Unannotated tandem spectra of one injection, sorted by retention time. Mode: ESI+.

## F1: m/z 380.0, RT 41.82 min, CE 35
{"mz_array": [312.0, 311.0, 309.9, 312.9],
 "intensity_array": [100, 45, 16, 13]}

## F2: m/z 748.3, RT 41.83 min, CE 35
{"mz_array": [417.1, 609.1, 329.9, 581.1, 596.9, 729.1, 731.2, 385.1, 312.0, 583.1, 615.1, 626.6, 582.1, 357.3, 418.3, 263.2, 728.2, 585.2, 223.0],
 "intensity_array": [100, 15, 9, 8, 6, 5, 5, 4, 4, 4, 4, 3, 3, 3, 3, 3, 3, 2, 2]}

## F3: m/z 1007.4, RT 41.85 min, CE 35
{"mz_array": [859.3, 963.4, 557.2, 962.5, 987.2, 860.2, 961.5, 989.2, 988.2, 831.5, 920.3, 843.2, 960.6, 830.6, 845.3, 964.4, 759.6, 810.5, 811.4, 829.5, 969.3, 965.4],
 "intensity_array": [100, 62, 55, 38, 38, 36, 36, 33, 33, 20, 18, 15, 14, 13, 13, 13, 12, 12, 12, 12, 12, 12]}

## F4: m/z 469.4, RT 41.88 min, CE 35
{"mz_array": [235.2, 451.2, 452.2, 450.3, 433.1, 315.0, 439.2, 423.1, 425.0, 427.2, 283.2, 453.1, 424.1, 434.2, 306.1, 454.3, 449.1, 337.1, 443.2, 459.7, 388.2, 401.7],
 "intensity_array": [100, 89, 60, 51, 24, 23, 23, 22, 20, 17, 17, 16, 15, 15, 14, 14, 14, 13, 13, 11, 11, 11]}

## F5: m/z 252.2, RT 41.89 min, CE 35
{"mz_array": [207.1, 208.1, 175.0, 174.0, 195.2],
 "intensity_array": [100, 9, 4, 2, 2]}

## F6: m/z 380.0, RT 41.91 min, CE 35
{"mz_array": [311.9, 311.0, 310.0, 312.9],
 "intensity_array": [100, 41, 23, 13]}

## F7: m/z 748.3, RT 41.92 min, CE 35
{"mz_array": [417.1, 609.0, 330.1, 385.0, 418.1, 312.0, 597.0, 263.0, 729.2, 581.2, 223.1, 399.2, 625.7, 626.7, 357.2, 401.2, 731.1, 585.1, 702.2],
 "intensity_array": [100, 19, 10, 6, 6, 5, 5, 5, 4, 3, 3, 3, 3, 2, 2, 2, 2, 2, 2]}

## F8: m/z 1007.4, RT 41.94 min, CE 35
{"mz_array": [859.2, 963.4, 961.3, 975.3, 987.1, 860.3, 964.3, 557.1, 989.1, 843.2, 810.4, 989.9, 845.1, 613.3, 962.3, 988.2, 974.4, 844.2, 920.2, 960.6, 768.3, 861.1],
 "intensity_array": [100, 64, 64, 49, 45, 44, 43, 38, 38, 36, 35, 32, 31, 29, 28, 26, 23, 20, 18, 16, 16, 15]}

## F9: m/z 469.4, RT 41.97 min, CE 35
{"mz_array": [235.3, 451.1, 452.1, 449.9, 283.2, 439.0, 453.2, 423.2, 459.1, 425.1, 433.1, 301.3, 428.2, 424.2, 297.1, 427.1, 421.1, 434.0, 398.3, 381.4, 315.0, 377.3],
 "intensity_array": [100, 74, 45, 41, 23, 22, 21, 20, 20, 19, 17, 17, 16, 13, 13, 13, 12, 12, 11, 10, 9, 8]}

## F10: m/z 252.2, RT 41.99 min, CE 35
{"mz_array": [207.0, 208.1, 175.1, 174.3, 173.1],
 "intensity_array": [100, 9, 4, 2, 2]}

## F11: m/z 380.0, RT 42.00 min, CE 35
{"mz_array": [311.9, 310.9, 309.9, 312.9],
 "intensity_array": [100, 48, 25, 13]}

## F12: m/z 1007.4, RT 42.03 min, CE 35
{"mz_array": [989.3, 987.1, 613.2, 963.3, 843.1, 961.1, 988.2, 962.2, 845.0, 831.2, 859.2, 681.3, 971.2, 964.3, 841.4, 990.3, 973.3, 810.4, 972.2, 557.4, 844.1, 860.4],
 "intensity_array": [100, 81, 66, 62, 52, 52, 51, 49, 38, 38, 36, 35, 35, 33, 30, 29, 24, 22, 22, 21, 19, 19]}

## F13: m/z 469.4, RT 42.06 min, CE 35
{"mz_array": [235.3, 450.4, 452.1, 451.2, 423.2, 453.1, 434.2, 381.3, 427.3, 425.2, 372.5, 458.7, 424.1, 380.2, 297.2, 454.1, 368.0, 418.9, 446.5, 379.2, 315.1, 428.2],
 "intensity_array": [100, 51, 41, 29, 21, 20, 15, 14, 14, 12, 12, 12, 12, 11, 11, 11, 10, 10, 9, 9, 9, 8]}

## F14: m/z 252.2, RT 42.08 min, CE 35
{"mz_array": [207.1, 208.2, 175.2, 174.4],
 "intensity_array": [100, 12, 3, 3]}

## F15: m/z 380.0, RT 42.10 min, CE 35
{"mz_array": [312.0, 311.0, 310.0, 313.0],
 "intensity_array": [100, 42, 19, 12]}

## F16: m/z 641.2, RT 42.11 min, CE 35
{"mz_array": [303.1, 447.1, 429.0, 521.0, 465.0, 327.2, 345.0, 369.2, 623.0, 297.1, 411.3, 485.0, 448.2, 587.1, 605.1, 393.1, 624.2, 503.0, 430.1, 328.2, 527.1, 522.1],
 "intensity_array": [100, 40, 38, 33, 21, 21, 15, 12, 12, 8, 7, 6, 5, 5, 5, 5, 5, 4, 4, 3, 3, 3]}

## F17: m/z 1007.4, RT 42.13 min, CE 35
{"mz_array": [843.2, 987.0, 988.1, 989.2, 962.3, 681.2, 766.7, 811.9, 810.8, 970.8, 990.2, 759.3, 841.4, 831.3, 796.9, 969.4, 844.3, 830.1, 961.3, 801.4, 963.3, 567.2],
 "intensity_array": [100, 97, 83, 73, 69, 55, 53, 42, 36, 36, 35, 35, 33, 31, 31, 31, 28, 27, 26, 26, 25, 25]}

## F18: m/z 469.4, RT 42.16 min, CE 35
{"mz_array": [235.3, 451.2, 387.2, 450.1, 423.0, 452.1, 427.1, 372.9, 439.3, 453.2, 425.1, 433.2, 459.0, 381.7, 315.1, 447.9, 428.2, 424.1, 397.4, 459.9, 309.4, 440.2],
 "intensity_array": [100, 73, 45, 44, 42, 39, 30, 30, 29, 29, 28, 27, 26, 22, 21, 20, 19, 17, 17, 17, 16, 14]}

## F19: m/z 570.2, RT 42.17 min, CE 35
{"mz_array": [406.8, 424.7, 389.0, 248.9, 231.0, 541.6, 425.9, 303.0, 408.0, 390.0, 260.9, 370.9, 320.9, 460.1, 273.0, 213.0, 482.8, 284.9, 249.8, 492.1, 561.3, 242.8],
 "intensity_array": [100, 95, 44, 39, 34, 26, 10, 9, 8, 7, 6, 6, 6, 4, 4, 4, 3, 3, 3, 2, 2, 2]}

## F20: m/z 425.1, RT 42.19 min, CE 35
{"mz_array": [406.8, 388.9, 248.9, 230.9, 302.9, 320.8, 388.3, 261.1, 318.0, 327.2, 371.2, 285.1, 127.0, 242.8, 213.2, 260.4, 381.1, 405.2, 145.0],
 "intensity_array": [100, 35, 26, 22, 17, 10, 9, 5, 4, 3, 3, 3, 2, 2, 2, 2, 2, 2, 2]}

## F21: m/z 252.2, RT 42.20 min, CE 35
{"mz_array": [207.0, 208.0, 175.0],
 "intensity_array": [100, 8, 3]}

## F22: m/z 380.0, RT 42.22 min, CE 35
{"mz_array": [312.0, 311.0, 310.1, 313.1],
 "intensity_array": [100, 42, 22, 11]}

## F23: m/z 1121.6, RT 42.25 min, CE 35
{"mz_array": [1065.7, 975.0, 615.3, 457.3, 1105.7, 439.2, 794.9, 994.6, 1065.1, 421.3, 633.1, 1095.7, 1037.6, 597.2, 783.1, 863.5, 618.6, 959.1, 614.6, 777.0, 794.3, 812.8],
 "intensity_array": [100, 55, 38, 31, 29, 15, 10, 7, 7, 6, 6, 6, 6, 5, 5, 5, 3, 3, 3, 3, 3, 2]}

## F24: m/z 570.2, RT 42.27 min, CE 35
{"mz_array": [424.8, 406.8, 388.9, 248.9, 231.0, 407.8, 425.9, 390.1, 541.6, 303.1, 320.7, 370.9, 260.9, 460.1, 213.0, 232.0, 250.0, 285.1, 302.5, 248.2, 273.2, 304.1],
 "intensity_array": [100, 95, 43, 35, 35, 10, 9, 8, 8, 6, 6, 5, 5, 5, 3, 3, 3, 3, 3, 3, 3, 2]}

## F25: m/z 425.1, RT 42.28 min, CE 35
{"mz_array": [406.8, 389.0, 248.8, 230.9, 302.9, 320.7, 261.0, 243.0, 371.1, 284.9, 213.0, 127.0, 405.1, 273.0],
 "intensity_array": [100, 43, 31, 19, 19, 8, 5, 3, 3, 3, 2, 2, 2, 2]}

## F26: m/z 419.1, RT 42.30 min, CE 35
{"mz_array": [287.1, 288.0],
 "intensity_array": [100, 7]}

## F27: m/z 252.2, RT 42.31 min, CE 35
{"mz_array": [207.1, 208.2, 175.1, 174.1],
 "intensity_array": [100, 10, 5, 2]}

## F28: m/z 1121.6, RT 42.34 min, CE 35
{"mz_array": [1065.6, 975.0, 615.2, 457.2, 1105.7, 439.2, 994.7, 421.2, 795.1, 597.2, 1037.6, 794.4, 633.2, 1095.8, 812.7, 783.2, 618.6, 601.2, 958.8],
 "intensity_array": [100, 52, 35, 28, 26, 13, 8, 7, 6, 5, 5, 5, 5, 5, 3, 3, 3, 2, 2]}

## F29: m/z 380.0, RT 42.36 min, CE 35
{"mz_array": [312.0, 311.0, 310.0, 312.9],
 "intensity_array": [100, 43, 20, 12]}

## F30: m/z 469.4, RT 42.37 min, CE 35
{"mz_array": [387.2, 235.2, 451.1, 452.2, 450.0, 439.1, 388.3, 425.3, 381.9, 309.2, 423.2, 453.3, 293.2, 421.6, 380.8, 445.1, 460.0, 297.1, 372.2, 439.9, 327.1, 445.9],
 "intensity_array": [100, 38, 29, 21, 14, 12, 10, 10, 9, 9, 9, 8, 8, 8, 8, 7, 6, 5, 5, 5, 5, 5]}

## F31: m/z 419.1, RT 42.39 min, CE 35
{"mz_array": [287.1, 288.1],
 "intensity_array": [100, 8]}

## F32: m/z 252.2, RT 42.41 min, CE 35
{"mz_array": [207.1, 208.2, 175.1],
 "intensity_array": [100, 9, 4]}

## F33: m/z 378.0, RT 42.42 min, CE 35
{"mz_array": [310.0, 309.2, 311.1, 308.0],
 "intensity_array": [100, 25, 11, 4]}

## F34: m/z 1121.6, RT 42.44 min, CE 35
{"mz_array": [1065.7, 615.3, 1105.7, 457.2, 975.0, 794.7, 439.3, 994.8, 1037.7, 1095.5, 783.0, 421.3, 1061.7, 813.1, 633.1, 618.8, 597.3],
 "intensity_array": [100, 25, 22, 16, 12, 12, 8, 8, 4, 4, 3, 3, 3, 3, 2, 2, 2]}

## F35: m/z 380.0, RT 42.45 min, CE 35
{"mz_array": [311.9, 310.9, 309.9, 313.0],
 "intensity_array": [100, 42, 19, 13]}

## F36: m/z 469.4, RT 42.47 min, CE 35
{"mz_array": [235.3, 451.1, 450.3, 452.1, 387.0, 381.2, 453.2, 423.1, 439.2, 315.0, 459.0, 424.2, 426.3, 294.2, 300.4, 393.4, 297.3, 425.3, 438.6, 367.1, 348.6, 446.3],
 "intensity_array": [100, 85, 54, 51, 46, 39, 30, 26, 25, 20, 19, 17, 16, 16, 16, 15, 14, 14, 14, 13, 13, 13]}

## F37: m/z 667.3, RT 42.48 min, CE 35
{"mz_array": [635.2, 636.3, 452.2, 510.2, 617.2, 496.0, 618.3, 453.2, 478.2, 591.2, 511.2],
 "intensity_array": [100, 31, 12, 11, 8, 8, 4, 3, 3, 3, 3]}

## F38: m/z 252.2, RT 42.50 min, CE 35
{"mz_array": [207.1, 208.1, 175.2],
 "intensity_array": [100, 9, 4]}

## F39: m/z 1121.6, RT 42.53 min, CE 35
{"mz_array": [1065.6, 1105.6, 994.7, 615.2, 457.2, 1037.6, 1095.7, 794.8, 975.0, 863.6, 439.2, 898.6, 1061.7],
 "intensity_array": [100, 25, 8, 8, 5, 5, 4, 4, 3, 3, 2, 2, 2]}

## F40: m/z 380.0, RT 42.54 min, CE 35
{"mz_array": [312.0, 311.0, 310.0, 313.0],
 "intensity_array": [100, 41, 17, 11]}

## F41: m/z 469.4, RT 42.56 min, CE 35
{"mz_array": [381.1, 450.4, 235.3, 451.4, 382.0, 452.2, 300.2, 459.0, 387.1, 453.3, 427.1, 436.7, 446.1, 422.0, 425.2, 449.2, 439.2, 424.3, 353.8, 355.0, 337.2, 419.1],
 "intensity_array": [100, 67, 55, 50, 43, 41, 37, 24, 18, 17, 17, 17, 15, 15, 14, 14, 14, 13, 13, 12, 12, 11]}

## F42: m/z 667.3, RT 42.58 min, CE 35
{"mz_array": [635.2, 636.2, 452.3, 510.1, 496.0, 617.1, 618.2, 591.3, 453.4, 478.1, 511.2, 497.1],
 "intensity_array": [100, 35, 14, 12, 8, 8, 5, 4, 4, 4, 3, 2]}

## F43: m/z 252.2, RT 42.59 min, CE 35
{"mz_array": [207.0, 208.1, 175.1],
 "intensity_array": [100, 10, 5]}

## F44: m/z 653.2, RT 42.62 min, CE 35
{"mz_array": [599.2, 617.0, 586.9, 634.9, 453.0, 411.0, 544.8, 509.0, 581.1, 562.9, 393.1, 520.9, 541.0, 485.0, 526.9, 435.2, 363.1, 339.0, 470.9, 386.9, 320.9, 490.9],
 "intensity_array": [100, 90, 59, 54, 49, 48, 46, 44, 42, 35, 31, 31, 29, 28, 26, 26, 24, 24, 24, 21, 19, 18]}

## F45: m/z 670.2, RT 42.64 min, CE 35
{"mz_array": [599.1, 636.2, 617.0, 637.2, 587.0, 527.0, 652.9, 339.1, 381.2, 618.2, 581.1, 485.0, 520.7, 562.8, 411.1, 393.1, 508.9, 453.2, 544.9, 600.2, 387.0, 369.2],
 "intensity_array": [100, 100, 54, 26, 24, 22, 19, 19, 19, 19, 19, 17, 17, 14, 14, 13, 13, 13, 12, 12, 11, 11]}

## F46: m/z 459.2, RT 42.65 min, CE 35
{"mz_array": [211.1, 193.2, 175.2, 423.0, 212.0, 135.2, 441.2, 231.0, 415.2, 177.2, 405.1, 440.6, 155.1],
 "intensity_array": [100, 23, 12, 11, 7, 6, 5, 4, 3, 2, 2, 2, 2]}

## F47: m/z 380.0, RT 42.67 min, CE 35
{"mz_array": [311.9, 311.0, 310.0, 312.9],
 "intensity_array": [100, 43, 33, 12]}

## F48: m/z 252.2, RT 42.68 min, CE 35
{"mz_array": [207.1, 208.0, 175.0],
 "intensity_array": [100, 10, 4]}

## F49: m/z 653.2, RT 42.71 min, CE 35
{"mz_array": [599.1, 617.1, 587.0, 544.9, 562.9, 452.9, 411.1, 509.1, 581.0, 634.8, 520.9, 526.9, 435.1, 429.0, 393.2, 339.1, 321.0, 405.1, 485.0, 363.1, 387.0, 471.1],
 "intensity_array": [100, 91, 59, 56, 50, 48, 46, 45, 44, 39, 37, 26, 24, 24, 24, 23, 21, 20, 20, 20, 19, 19]}

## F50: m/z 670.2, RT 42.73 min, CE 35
{"mz_array": [599.0, 617.0, 587.0, 339.1, 600.1, 581.1, 520.8, 485.0, 562.9, 509.0, 411.0, 527.0, 381.1, 652.9, 618.1, 636.2, 369.1, 393.1, 435.0, 428.9, 568.9, 544.8],
 "intensity_array": [100, 45, 26, 22, 18, 18, 17, 16, 15, 15, 14, 14, 14, 13, 11, 11, 10, 10, 9, 9, 9, 9]}

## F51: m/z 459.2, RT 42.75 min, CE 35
{"mz_array": [211.1, 193.2, 423.1, 212.3, 231.0, 441.1, 405.2, 155.1, 175.2, 403.0],
 "intensity_array": [100, 24, 8, 8, 5, 4, 4, 3, 3, 2]}

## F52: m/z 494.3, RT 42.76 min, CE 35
{"mz_array": [459.1],
 "intensity_array": [100]}

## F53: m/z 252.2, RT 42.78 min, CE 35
{"mz_array": [207.1, 208.2],
 "intensity_array": [100, 10]}

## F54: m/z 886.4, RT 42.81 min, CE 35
{"mz_array": [330.2, 702.1, 771.2, 261.1, 799.2, 580.2, 868.2, 376.3, 772.4, 703.2, 606.1, 331.1, 312.2, 465.1, 590.2, 869.3, 744.3, 286.3, 705.2, 521.0, 800.4, 493.1],
 "intensity_array": [100, 55, 29, 28, 22, 19, 18, 16, 15, 15, 15, 15, 13, 13, 12, 12, 10, 10, 9, 9, 9, 8]}

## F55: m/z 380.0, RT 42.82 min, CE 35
{"mz_array": [311.9, 311.0, 310.0, 313.0],
 "intensity_array": [100, 39, 29, 14]}

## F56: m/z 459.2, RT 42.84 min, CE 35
{"mz_array": [211.2, 193.1, 423.2, 212.3, 441.1, 175.2, 231.1, 155.1, 177.3, 403.1, 405.1],
 "intensity_array": [100, 22, 8, 6, 6, 6, 5, 5, 3, 3, 3]}

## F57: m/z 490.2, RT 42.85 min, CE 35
{"mz_array": [242.0, 224.1, 243.0, 225.2, 471.2],
 "intensity_array": [100, 85, 5, 4, 3]}

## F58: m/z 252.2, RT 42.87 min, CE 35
{"mz_array": [207.1, 208.2],
 "intensity_array": [100, 10]}

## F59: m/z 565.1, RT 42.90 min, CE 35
{"mz_array": [317.1, 318.1, 315.1, 547.1],
 "intensity_array": [100, 14, 2, 2]}

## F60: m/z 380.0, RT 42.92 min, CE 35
{"mz_array": [311.9, 310.9, 310.0, 313.0],
 "intensity_array": [100, 43, 18, 14]}

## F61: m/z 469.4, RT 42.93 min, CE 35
{"mz_array": [235.2, 451.2, 450.2, 452.2, 426.8, 459.2, 423.3, 382.2, 373.0, 381.3, 453.1, 428.0, 387.8, 454.3, 425.2, 422.4, 433.1, 446.9, 436.1, 458.2, 301.1, 443.8],
 "intensity_array": [100, 90, 55, 35, 29, 23, 22, 20, 18, 17, 17, 17, 17, 16, 15, 15, 15, 15, 14, 14, 14, 14]}

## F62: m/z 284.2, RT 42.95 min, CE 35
{"mz_array": [239.1, 240.1, 257.1, 147.1, 151.1, 175.2, 133.1],
 "intensity_array": [100, 6, 6, 4, 3, 3, 3]}

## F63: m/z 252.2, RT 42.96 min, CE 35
{"mz_array": [207.0, 208.1],
 "intensity_array": [100, 6]}

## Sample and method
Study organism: Lotus japonicus
Acquired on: LTQ-FT (Thermo Fisher Scientific)
Sample: tissue: stem; organism: Lotus japonicus; ecotype: B-129
Title: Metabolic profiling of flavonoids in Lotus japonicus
